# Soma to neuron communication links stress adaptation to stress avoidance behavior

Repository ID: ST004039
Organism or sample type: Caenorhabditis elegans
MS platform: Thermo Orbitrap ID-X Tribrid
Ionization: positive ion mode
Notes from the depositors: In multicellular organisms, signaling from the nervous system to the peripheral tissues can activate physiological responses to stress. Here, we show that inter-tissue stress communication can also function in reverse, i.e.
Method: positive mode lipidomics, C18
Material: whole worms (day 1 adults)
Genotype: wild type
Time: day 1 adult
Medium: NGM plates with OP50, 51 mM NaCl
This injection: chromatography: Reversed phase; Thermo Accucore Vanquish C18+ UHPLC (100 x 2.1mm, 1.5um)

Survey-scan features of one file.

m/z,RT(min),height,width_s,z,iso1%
399.2503,2.19,9.4e5,12,1,20
332.3310,2.19,4.3e5,11,1,26
922.5065,2.19,2.9e5,84,1,72
270.2790,2.19,2.7e5,12,-,-
255.2106,2.19,1.5e5,11,-,-
494.3239,2.22,1.5e6,9,1,30
386.3263,2.22,6.4e5,11,1,22
258.2426,2.22,4.8e5,12,-,-
566.3212,2.22,2.6e5,14,-,-
329.1568,2.22,1.8e5,116,-,-
630.4783,2.22,1.6e5,20,-,-
379.2157,2.24,2.3e5,169,-,-
586.4522,2.24,2.1e5,17,-,-
480.2800,2.24,1.7e5,138,-,-
692.3920,2.27,5.0e5,21,1,34
642.3766,2.27,4.6e5,23,-,-
542.4260,2.27,2.7e5,18,1,35
391.3204,2.27,2.3e5,24,-,-
295.2630,2.29,3.7e5,20,-,-
267.1590,2.29,2.5e5,316,-,-
320.2583,2.29,2.4e5,11,-,-
351.2526,2.29,2.3e5,26,-,-
520.8166,2.29,2.1e5,14,2,80
440.2769,2.32,8.8e5,8,-,-
498.3997,2.32,4.0e5,17,1,27
598.3820,2.32,2.6e5,8,2,76
299.2579,2.32,1.8e5,14,-,-
739.9713,2.32,1.7e5,18,2,84
424.3419,2.35,9.7e5,11,1,30
300.3259,2.35,2.0e5,12,-,-
363.2207,2.35,1.9e5,138,-,-
706.4075,2.37,1.3e6,18,1,43
454.3736,2.37,4.5e5,20,1,22
288.1804,2.37,2.4e5,316,-,-
402.2848,2.37,1.7e5,190,-,-
682.4074,2.40,5.1e5,29,1,49
504.3057,2.40,3.0e5,11,-,-
492.2801,2.40,2.0e5,359,-,-
643.3799,2.40,1.9e5,29,-,-
367.2310,2.40,1.7e5,15,-,-
410.3473,2.42,4.7e5,17,1,22
366.3211,2.42,2.5e5,17,-,-
368.2277,2.42,1.5e5,129,-,-
513.8087,2.45,4.6e5,8,2,67
500.2748,2.45,3.6e5,8,-,-
1026.6102,2.45,3.5e5,6,-,-
337.2735,2.45,3.4e5,18,1,28
349.2946,2.45,3.2e5,17,-,-
674.4019,2.45,2.3e5,15,-,-
689.9630,2.45,1.7e5,41,2,78
272.2946,2.47,5.8e5,11,-,-
476.2852,2.47,2.7e5,166,-,-
655.8996,2.47,2.6e5,18,-,-
414.3211,2.47,1.7e5,59,-,-
581.3790,2.47,1.6e5,8,-,-
542.3214,2.50,6.4e5,11,1,24
296.2582,2.50,5.8e5,11,1,21
305.2684,2.50,4.3e5,15,1,20
351.2892,2.50,2.3e5,70,-,-
756.4439,2.50,2.0e5,23,-,-
396.2225,2.50,1.5e5,313,-,-
380.2387,2.50,1.5e5,11,2,60
440.2769,2.52,1.4e6,8,1,20
258.2214,2.55,3.3e5,12,-,-
253.1436,2.55,1.7e5,202,-,-
326.3780,2.57,3.6e5,11,-,-
906.5117,2.57,2.5e5,99,-,-
842.4529,2.57,2.3e5,8,-,-
502.2736,2.57,2.2e5,11,-,-
291.2318,2.57,1.7e5,21,-,-
352.1965,2.57,1.7e5,310,-,-
684.3863,2.57,1.6e5,21,-,-
261.2423,2.57,1.5e5,14,-,-
580.3600,2.60,4.4e5,15,1,37
655.3977,2.60,3.4e5,30,-,-
622.3702,2.60,2.5e5,11,-,-
372.3470,2.60,2.3e5,12,-,-
634.4521,2.60,1.7e5,12,-,-
432.2953,2.62,3.1e5,58,-,-
258.2790,2.62,2.5e5,11,-,-
600.4679,2.62,1.9e5,20,-,-
314.3053,2.62,1.5e5,11,-,-
618.3759,2.65,7.4e5,23,1,37
590.4259,2.65,2.5e5,12,1,37
556.4416,2.65,2.5e5,23,1,43
450.3575,2.67,2.6e5,9,-,-
546.3995,2.67,2.3e5,15,-,-
430.2796,2.67,1.8e5,146,-,-
284.3310,2.67,1.8e5,8,-,-
386.2536,2.67,1.7e5,151,-,-
506.2866,2.70,6.1e5,8,1,32
512.4153,2.70,3.2e5,23,-,-
694.4072,2.70,1.6e5,30,-,-
445.6358,2.73,6.4e5,14,3,77
468.3891,2.73,4.1e5,23,-,-
1334.8934,2.73,3.9e5,15,1,71
306.2401,2.73,3.6e5,11,-,-
570.8247,2.73,3.4e5,8,2,75
348.2015,2.73,2.9e5,189,-,-
564.2950,2.73,2.6e5,8,-,-
